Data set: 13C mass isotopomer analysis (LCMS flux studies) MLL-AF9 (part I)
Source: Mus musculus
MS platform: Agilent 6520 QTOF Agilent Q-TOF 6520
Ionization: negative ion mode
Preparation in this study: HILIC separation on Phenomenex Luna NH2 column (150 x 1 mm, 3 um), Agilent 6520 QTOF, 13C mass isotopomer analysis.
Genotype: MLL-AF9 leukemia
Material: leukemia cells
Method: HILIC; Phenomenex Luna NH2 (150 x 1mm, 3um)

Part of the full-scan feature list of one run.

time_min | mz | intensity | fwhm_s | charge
14.30 | 258.037 | 6.7e3 | 7 | -
14.32 | 220.032 | 9.8e3 | 15 | -
14.44 | 467.276 | 1.1e4 | 10 | 1
14.45 | 409.234 | 8.8e3 | 9 | 1
14.49 | 395.255 | 1.5e4 | 9 | 1
14.50 | 824.379 | 1.3e5 | 8 | 1
14.50 | 984.465 | 1.8e4 | 8 | 1
14.50 | 491.726 | 9.1e3 | 8 | 2
14.54 | 854.390 | 2.3e4 | 8 | 1
14.54 | 379.998 | 1.0e4 | 17 | 1
14.54 | 288.064 | 1.0e4 | 16 | -
14.54 | 640.139 | 6.8e3 | 9 | 1
14.55 | 306.075 | 1.6e6 | 14 | 1
14.55 | 272.087 | 7.2e4 | 14 | 1
14.55 | 328.057 | 3.2e4 | 16 | 1
14.55 | 143.045 | 1.8e4 | 14 | 1
14.55 | 128.034 | 1.3e4 | 16 | -
14.55 | 228.098 | 1.1e4 | 16 | 1
14.55 | 651.107 | 1.0e4 | 11 | 1
14.55 | 254.076 | 9.9e3 | 15 | 1
14.55 | 260.087 | 7.2e3 | 16 | -
14.55 | 796.225 | 6.5e3 | 10 | 1
14.57 | 423.286 | 7.2e3 | 13 | 1
14.57 | 177.032 | 6.3e3 | 14 | -
14.59 | 635.144 | 1.1e4 | 10 | 1
14.64 | 140.010 | 1.4e4 | 12 | 1
14.67 | 615.262 | 1.2e4 | 8 | -
14.67 | 616.250 | 6.6e3 | 7 | -
14.70 | 274.086 | 8.3e3 | 19 | -
14.70 | 458.223 | 7.4e3 | 8 | 1
14.74 | 353.047 | 3.8e4 | 8 | -
14.74 | 454.110 | 3.5e4 | 11 | 1
14.74 | 354.051 | 2.1e4 | 12 | 1
14.75 | 259.127 | 9.6e3 | 8 | -
14.80 | 318.075 | 2.9e4 | 19 | -
14.82 | 307.099 | 6.5e4 | 4 | -
14.82 | 245.113 | 1.8e4 | 9 | 1
14.82 | 229.134 | 1.1e4 | 7 | 1
14.84 | 293.113 | 1.1e4 | 7 | 1
14.87 | 231.097 | 1.0e4 | 6 | 1
14.89 | 217.083 | 7.6e3 | 8 | -
14.90 | 203.067 | 7.3e3 | 7 | -
14.94 | 727.270 | 6.9e3 | 7 | 1
14.94 | 247.090 | 6.7e3 | 7 | -
14.95 | 257.077 | 1.2e4 | 7 | -
14.99 | 243.061 | 2.7e4 | 6 | 1
14.99 | 231.062 | 2.2e4 | 5 | 1
14.99 | 233.078 | 9.5e3 | 9 | -
15.00 | 188.055 | 5.6e4 | 7 | -
15.00 | 261.072 | 1.5e4 | 8 | 1
15.00 | 128.034 | 9.4e3 | 9 | -
15.00 | 144.066 | 6.4e3 | 7 | -
15.02 | 218.066 | 6.3e4 | 8 | 1
15.02 | 187.096 | 1.4e4 | 7 | -
15.05 | 174.040 | 2.9e5 | 7 | 1
15.05 | 130.050 | 6.6e4 | 7 | 1
15.05 | 161.044 | 1.9e4 | 7 | 1
15.05 | 88.040 | 7.7e3 | 7 | -
15.05 | 114.019 | 7.6e3 | 7 | -
15.07 | 452.166 | 2.8e4 | 8 | 1
15.07 | 422.155 | 1.6e4 | 7 | 1
15.07 | 204.051 | 7.3e3 | 9 | -
15.09 | 204.049 | 7.5e3 | 8 | -
15.09 | 145.051 | 6.9e3 | 7 | -
15.10 | 147.029 | 1.7e5 | 7 | 1
15.10 | 129.019 | 5.9e4 | 7 | -
15.12 | 251.004 | 9.0e3 | 6 | 1
15.19 | 117.017 | 2.5e4 | 9 | 1
15.24 | 133.013 | 5.0e5 | 13 | 1
15.24 | 275.020 | 1.1e5 | 9 | 1
15.24 | 308.990 | 3.3e4 | 8 | 1
15.24 | 71.013 | 3.0e4 | 13 | 1
15.24 | 274.023 | 2.8e4 | 6 | -
15.25 | 115.003 | 1.5e5 | 13 | 1
15.25 | 613.138 | 3.2e4 | 9 | 1
15.25 | 386.966 | 7.0e3 | 9 | 1
15.27 | 996.011 | 8.4e3 | 4 | 1
15.27 | 805.986 | 7.7e3 | 4 | 1
15.29 | 241.143 | 7.2e3 | 12 | 1
15.34 | 236.986 | 3.7e4 | 19 | 1
15.34 | 572.079 | 6.5e3 | 9 | 1
15.35 | 235.991 | 8.7e3 | 18 | -
15.37 | 132.030 | 1.1e4 | 7 | -
15.37 | 175.040 | 7.4e3 | 17 | 1
15.39 | 129.018 | 1.9e4 | 8 | 1
15.40 | 378.097 | 1.3e4 | 9 | 1
15.44 | 628.056 | 2.0e4 | 7 | 1
15.44 | 563.068 | 8.6e3 | 8 | 1
15.45 | 606.075 | 8.0e5 | 8 | 1
15.45 | 610.087 | 9.4e3 | 8 | -
15.45 | 302.532 | 9.3e3 | 8 | 2
15.45 | 710.048 | 6.9e3 | 8 | 1
15.47 | 784.151 | 8.5e3 | 8 | 1
15.49 | 122.906 | 6.9e3 | 6 | -
15.49 | 384.984 | 6.3e3 | 10 | 1
15.50 | 171.063 | 1.2e4 | 8 | -
15.52 | 535.036 | 1.2e4 | 7 | 1
15.54 | 565.048 | 2.9e5 | 8 | 1
15.54 | 567.054 | 1.0e5 | 8 | 1
15.54 | 171.066 | 1.3e4 | 7 | -
15.54 | 326.979 | 9.4e3 | 8 | 1
15.54 | 587.029 | 7.5e3 | 8 | -
15.55 | 171.005 | 1.2e4 | 9 | 1
15.57 | 174.937 | 1.5e4 | 6 | -
15.59 | 300.047 | 9.7e3 | 11 | 1
15.60 | 289.033 | 2.0e4 | 9 | 1
15.60 | 382.099 | 1.2e4 | 10 | 1
15.60 | 425.079 | 9.4e3 | 9 | 1
15.62 | 229.010 | 3.5e4 | 8 | 1
15.62 | 96.967 | 6.6e3 | 11 | -
15.64 | 288.949 | 1.8e4 | 8 | -
15.64 | 321.048 | 7.5e3 | 7 | -
15.67 | 259.021 | 4.8e4 | 11 | 1
15.69 | 261.028 | 2.8e4 | 10 | -
15.70 | 275.088 | 6.8e3 | 8 | -
15.72 | 322.043 | 8.9e4 | 7 | -
15.75 | 373.099 | 3.0e4 | 7 | 1
15.75 | 247.040 | 6.5e3 | 14 | -
15.80 | 380.986 | 6.9e3 | 10 | -
15.82 | 323.028 | 3.2e5 | 8 | 1
15.82 | 401.005 | 2.6e4 | 7 | 1
15.82 | 647.064 | 2.2e4 | 6 | 1
15.82 | 326.037 | 7.7e3 | 9 | -
15.82 | 382.991 | 6.6e3 | 9 | 1
15.84 | 670.091 | 4.2e4 | 7 | 1
15.85 | 211.000 | 6.9e3 | 11 | -
15.87 | 346.055 | 5.6e5 | 10 | 1
15.87 | 693.118 | 4.3e4 | 8 | 1
15.87 | 424.032 | 2.0e4 | 10 | 1
15.87 | 404.013 | 1.6e4 | 11 | 1
15.87 | 112.937 | 7.0e3 | 8 | -
15.94 | 236.022 | 9.8e3 | 8 | -
16.02 | 458.181 | 6.4e3 | 5 | 1
16.05 | 247.040 | 8.2e3 | 21 | -
16.07 | 250.037 | 2.1e4 | 8 | 1
16.07 | 441.131 | 1.1e4 | 20 | 1
16.09 | 810.734 | 1.7e4 | 9 | 3
16.09 | 588.073 | 8.5e3 | 8 | 1
16.10 | 258.920 | 2.3e4 | 21 | -
16.12 | 330.917 | 7.9e3 | 19 | 1
16.19 | 305.067 | 1.8e4 | 9 | 2
16.20 | 611.144 | 1.2e5 | 10 | 1
16.20 | 633.126 | 6.9e3 | 9 | 1
16.32 | 558.063 | 9.7e3 | 28 | -
16.35 | 234.913 | 2.7e4 | 20 | -
16.35 | 314.883 | 2.5e4 | 13 | -
16.35 | 236.902 | 2.5e4 | 14 | -
16.35 | 296.869 | 1.8e4 | 12 | -
16.35 | 294.880 | 6.8e3 | 13 | 1
16.35 | 434.812 | 6.7e3 | 14 | 1
16.37 | 174.946 | 4.4e4 | 22 | -
16.37 | 254.913 | 1.9e4 | 14 | -
16.37 | 176.936 | 1.5e4 | 15 | -
16.37 | 374.846 | 1.2e4 | 11 | 1
16.37 | 216.927 | 1.1e4 | 18 | -
16.37 | 334.878 | 9.0e3 | 12 | 1
16.37 | 394.846 | 6.3e3 | 11 | -
16.39 | 252.923 | 1.3e4 | 18 | -
16.39 | 312.891 | 1.2e4 | 14 | -
16.42 | 134.893 | 2.3e4 | 13 | 1
16.42 | 194.944 | 1.2e4 | 15 | -
16.49 | 992.088 | 8.8e3 | 8 | -
16.49 | 826.071 | 6.9e3 | 8 | 2
16.50 | 991.688 | 1.6e4 | 8 | 1
16.50 | 991.487 | 1.3e4 | 8 | 1
16.50 | 991.886 | 1.1e4 | 8 | -
16.50 | 991.284 | 1.1e4 | 8 | 1
16.50 | 232.917 | 6.4e3 | 8 | -
16.65 | 261.071 | 2.5e4 | 9 | 1
16.67 | 247.055 | 3.5e4 | 8 | 1
16.67 | 229.045 | 1.6e4 | 8 | 1
16.69 | 317.098 | 7.4e3 | 9 | -
16.72 | 303.083 | 1.5e4 | 8 | -
16.74 | 362.050 | 1.2e5 | 8 | 1
16.74 | 771.284 | 1.0e4 | 8 | 1
16.75 | 289.069 | 2.3e4 | 11 | 1
16.77 | 271.057 | 1.6e4 | 8 | -
16.79 | 289.066 | 2.1e4 | 10 | 1
16.95 | 347.038 | 9.3e4 | 9 | 1
16.95 | 294.992 | 7.3e4 | 12 | 1
16.95 | 111.008 | 2.8e4 | 10 | -
16.95 | 293.995 | 1.8e4 | 12 | -
16.97 | 191.019 | 3.3e5 | 10 | 1
16.97 | 129.018 | 1.2e4 | 11 | 1
16.97 | 173.007 | 7.7e3 | 9 | -
16.97 | 411.076 | 6.4e3 | 12 | -
17.00 | 205.034 | 7.3e3 | 9 | -
17.05 | 204.032 | 1.8e4 | 8 | -
17.05 | 248.023 | 1.4e4 | 8 | -
17.05 | 126.055 | 9.2e3 | 8 | 1
17.15 | 175.027 | 1.3e4 | 6 | 1
17.29 | 579.025 | 1.9e4 | 9 | 1
17.29 | 441.131 | 7.0e3 | 50 | -
17.32 | 742.067 | 8.0e3 | 9 | 1
17.60 | 247.040 | 8.3e3 | 213 | -
17.69 | 402.010 | 2.4e4 | 9 | 1
17.74 | 168.991 | 7.7e3 | 10 | 1
17.90 | 403.994 | 9.3e3 | 10 | 1
17.92 | 402.993 | 6.5e4 | 10 | 1
17.92 | 440.949 | 1.1e4 | 10 | 1
17.99 | 426.021 | 2.8e5 | 10 | 1
17.99 | 499.952 | 2.1e4 | 12 | 1
17.99 | 503.997 | 7.4e3 | 12 | 1
18.00 | 463.976 | 3.5e4 | 11 | 1
18.00 | 537.909 | 1.3e4 | 11 | 1
18.00 | 346.056 | 8.2e3 | 13 | -
18.62 | 462.065 | 3.0e4 | 11 | 1
18.62 | 500.021 | 1.1e4 | 9 | 1
18.67 | 481.975 | 7.2e3 | 11 | -
18.69 | 338.988 | 1.3e4 | 11 | 1
18.77 | 442.016 | 1.1e4 | 10 | 1
18.80 | 426.021 | 1.4e4 | 13 | 1
18.82 | 505.988 | 1.1e5 | 13 | 1
18.82 | 543.943 | 4.1e4 | 13 | 1
18.82 | 581.902 | 9.1e3 | 13 | -
18.82 | 144.869 | 6.9e3 | 27 | -
18.84 | 217.002 | 1.1e4 | 20 | 1
18.84 | 617.872 | 9.8e3 | 13 | 1
18.84 | 579.912 | 8.0e3 | 10 | 1
18.87 | 146.866 | 7.1e3 | 26 | -
18.90 | 520.916 | 7.5e3 | 14 | 1
18.92 | 482.960 | 2.2e4 | 14 | 1
20.47 | 257.924 | 1.0e4 | 97 | -
20.49 | 312.907 | 7.7e3 | 88 | -
20.95 | 805.986 | 1.1e4 | 5 | -
20.95 | 996.013 | 7.6e3 | 5 | 1
22.25 | 259.920 | 9.9e3 | 434 | -
22.39 | 330.917 | 1.4e4 | 442 | -
22.47 | 276.930 | 6.9e3 | 299 | -
22.49 | 257.923 | 1.3e4 | 347 | -
22.50 | 312.906 | 1.2e4 | 351 | -
22.60 | 332.914 | 6.8e3 | 443 | -
22.62 | 260.918 | 7.3e3 | 433 | -
22.67 | 258.919 | 5.1e4 | 299 | -
24.02 | 980.016 | 1.3e4 | 15 | 1
24.02 | 805.985 | 1.1e4 | 6 | -
24.02 | 996.012 | 8.0e3 | 6 | 1
24.04 | 955.972 | 7.8e3 | 11 | 1
25.62 | 336.896 | 1.1e4 | 290 | -
26.27 | 208.933 | 1.0e4 | 346 | -
26.28 | 172.956 | 3.0e4 | 326 | -
26.28 | 154.945 | 1.8e4 | 291 | -
26.28 | 232.923 | 1.6e4 | 290 | -
26.70 | 235.180 | 2.1e4 | 9 | -
26.70 | 271.153 | 1.3e4 | 8 | -
26.75 | 501.664 | 9.1e3 | 8 | 2
26.75 | 1004.339 | 8.3e3 | 7 | 1
26.77 | 1030.354 | 1.2e4 | 7 | 1
26.77 | 514.671 | 1.2e4 | 7 | 2
26.80 | 211.078 | 2.8e4 | 11 | 1
26.82 | 271.100 | 5.1e4 | 11 | 1
26.82 | 59.014 | 2.9e4 | 10 | 1
26.82 | 325.032 | 1.9e4 | 16 | 1
26.82 | 93.034 | 1.5e4 | 10 | 1
26.82 | 289.057 | 9.8e3 | 12 | 1
26.82 | 563.116 | 8.0e3 | 9 | 1
26.83 | 447.016 | 8.0e3 | 12 | 1
26.88 | 297.152 | 6.6e3 | 8 | 1
26.90 | 399.051 | 3.2e4 | 15 | 1
26.92 | 247.042 | 6.3e3 | 12 | -
26.93 | 311.168 | 2.3e4 | 7 | 1
26.98 | 255.232 | 2.3e4 | 9 | 1
26.98 | 247.040 | 7.1e3 | 19 | 1
27.00 | 325.183 | 1.4e4 | 9 | 1
27.03 | 285.097 | 1.5e5 | 9 | 1
27.03 | 345.116 | 3.6e4 | 9 | 1
27.03 | 321.073 | 3.0e4 | 9 | 1
27.05 | 459.018 | 1.6e4 | 12 | 1
27.05 | 461.023 | 9.7e3 | 12 | 1
27.07 | 473.069 | 1.3e4 | 12 | 1
27.08 | 339.197 | 7.5e3 | 8 | 1
27.18 | 519.109 | 3.1e5 | 18 | 1
27.18 | 283.263 | 7.4e3 | 15 | 1
27.22 | 383.065 | 2.6e4 | 11 | 1
27.28 | 533.036 | 1.5e4 | 15 | 1
27.32 | 359.115 | 4.3e4 | 11 | 1
27.32 | 395.092 | 2.2e4 | 11 | 1
27.32 | 547.095 | 6.3e3 | 18 | 1
27.33 | 223.027 | 7.8e3 | 9 | 1
27.40 | 579.075 | 7.6e4 | 16 | 1
27.40 | 543.099 | 2.3e4 | 13 | 1
27.42 | 441.131 | 2.0e6 | 17 | 1
27.42 | 405.155 | 5.8e5 | 12 | 1
27.42 | 465.174 | 2.6e5 | 12 | 1
27.42 | 445.129 | 8.4e4 | 18 | 1
27.42 | 593.127 | 5.1e4 | 14 | 1
27.42 | 599.229 | 2.4e4 | 9 | 1
27.42 | 539.139 | 1.1e4 | 15 | 1
27.42 | 597.114 | 6.5e3 | 17 | 1
27.55 | 760.511 | 5.2e4 | 36 | 1
27.57 | 455.058 | 1.5e4 | 9 | 1
27.57 | 479.102 | 6.6e3 | 12 | -
27.58 | 653.093 | 4.9e4 | 17 | 1
27.58 | 811.530 | 2.7e4 | 37 | -
27.60 | 619.431 | 8.8e3 | 53 | 1
27.63 | 810.527 | 5.7e4 | 37 | -
27.65 | 762.519 | 7.2e3 | 32 | -
27.67 | 469.110 | 1.3e4 | 13 | 1
27.67 | 645.447 | 1.0e4 | 49 | -
27.67 | 433.134 | 7.0e3 | 12 | 1
27.72 | 667.145 | 1.9e4 | 14 | 1
27.77 | 671.464 | 1.6e4 | 110 | -
27.80 | 515.149 | 1.8e5 | 15 | 1
27.80 | 479.172 | 3.5e4 | 16 | 1
27.83 | 579.096 | 9.4e3 | 5 | 1
27.83 | 672.472 | 7.2e3 | 122 | -
27.85 | 659.196 | 2.2e4 | 16 | 1
27.87 | 713.184 | 1.3e5 | 18 | 1
27.87 | 465.127 | 1.7e4 | 31 | 1
27.93 | 887.563 | 8.1e3 | 58 | -
27.97 | 727.112 | 1.0e4 | 25 | 1
28.02 | 786.528 | 3.2e5 | 41 | 1
28.03 | 579.117 | 1.2e4 | 8 | 1
28.07 | 789.537 | 8.7e3 | 40 | -
28.08 | 775.150 | 6.0e4 | 30 | 1
28.10 | 575.116 | 3.9e4 | 28 | 1
28.10 | 577.122 | 2.7e4 | 26 | 1
28.10 | 833.118 | 6.9e3 | 22 | -
28.13 | 773.152 | 8.9e4 | 31 | 1
28.23 | 787.204 | 1.6e4 | 17 | 1
28.27 | 589.169 | 4.1e4 | 18 | 1
28.27 | 746.529 | 1.1e4 | 37 | 1
28.27 | 553.192 | 7.7e3 | 18 | 1
28.27 | 824.544 | 6.8e3 | 48 | 1
28.38 | 800.544 | 1.1e4 | 34 | -
28.40 | 599.231 | 6.8e4 | 22 | 1
28.42 | 635.209 | 5.9e5 | 21 | 1
28.42 | 465.133 | 8.7e3 | 61 | -
28.50 | 847.171 | 1.3e4 | 33 | 1
28.53 | 368.246 | 1.2e4 | 52 | -
28.62 | 367.243 | 5.3e4 | 54 | -
28.62 | 391.288 | 9.3e3 | 79 | -
28.62 | 247.040 | 8.6e3 | 389 | -
28.63 | 812.544 | 2.3e4 | 35 | 1
28.63 | 369.240 | 2.0e4 | 49 | -
28.77 | 697.477 | 7.4e3 | 108 | -
28.78 | 715.511 | 7.9e3 | 89 | -
28.80 | 663.188 | 1.0e4 | 26 | 1
28.82 | 695.175 | 1.5e5 | 28 | 1
28.83 | 772.547 | 1.3e4 | 49 | -
28.83 | 913.581 | 1.3e4 | 59 | 1
28.88 | 714.507 | 1.8e4 | 87 | -
28.88 | 773.550 | 6.7e3 | 48 | -
28.90 | 907.262 | 1.8e4 | 30 | 1
28.92 | 443.239 | 1.4e4 | 42 | 1
28.93 | 709.227 | 2.1e4 | 25 | 1
29.00 | 393.277 | 1.4e4 | 18 | 1
29.02 | 675.493 | 7.6e3 | 136 | -
29.02 | 673.479 | 6.8e3 | 134 | -
29.05 | 853.275 | 8.5e3 | 29 | 1
29.17 | 740.523 | 1.0e4 | 122 | -
29.22 | 967.229 | 1.7e4 | 45 | 1
29.23 | 837.549 | 2.5e4 | 38 | 1
29.43 | 805.984 | 6.4e3 | 4 | -
29.47 | 866.575 | 7.5e3 | 43 | 1
29.48 | 864.569 | 1.0e5 | 42 | -
29.50 | 996.010 | 1.8e4 | 4 | 1
29.50 | 805.985 | 1.5e4 | 4 | -
29.53 | 863.566 | 2.1e5 | 41 | -
29.53 | 865.572 | 3.1e4 | 43 | -
29.70 | 365.263 | 6.6e3 | 63 | -
29.72 | 389.308 | 1.7e4 | 72 | -
29.82 | 793.307 | 7.1e3 | 40 | 1
29.87 | 574.496 | 9.1e4 | 155 | -
29.87 | 829.285 | 5.0e4 | 42 | 1
29.90 | 890.587 | 2.1e4 | 47 | 1
29.97 | 889.581 | 3.8e4 | 46 | -
29.98 | 575.499 | 3.4e4 | 155 | -
30.00 | 788.545 | 1.1e5 | 60 | 1
30.05 | 576.495 | 3.7e4 | 155 | 1
30.05 | 790.551 | 1.4e4 | 64 | 1
30.07 | 768.532 | 8.5e3 | 193 | -
30.48 | 722.512 | 7.5e4 | 129 | -
30.53 | 889.251 | 7.4e3 | 68 | -
30.57 | 723.514 | 3.5e4 | 139 | -
30.58 | 797.549 | 7.0e3 | 195 | -
30.63 | 795.550 | 1.7e4 | 181 | -
30.72 | 796.547 | 1.7e4 | 204 | -
30.73 | 818.590 | 1.2e4 | 186 | -
30.78 | 819.594 | 6.5e3 | 172 | -
30.82 | 748.528 | 2.4e4 | 80 | 1
30.85 | 794.547 | 3.5e4 | 182 | -
31.38 | 698.512 | 9.0e4 | 61 | 1
31.47 | 515.280 | 1.6e4 | 64 | -
31.47 | 517.277 | 8.3e3 | 67 | -
31.63 | 724.526 | 3.2e4 | 95 | 1
31.63 | 750.541 | 7.6e3 | 157 | -
31.82 | 744.553 | 1.2e4 | 181 | -
31.83 | 774.555 | 8.8e3 | 118 | -
31.85 | 1023.361 | 7.9e3 | 81 | 1
32.10 | 701.515 | 7.4e3 | 312 | -
32.13 | 821.569 | 1.6e4 | 140 | -
32.20 | 822.564 | 1.5e4 | 138 | -
32.30 | 820.563 | 3.1e4 | 144 | -
32.32 | 823.569 | 6.4e3 | 190 | -
32.57 | 790.539 | 1.8e4 | 68 | -
32.63 | 791.542 | 9.6e3 | 64 | 1
33.93 | 890.639 | 8.3e3 | 89 | -
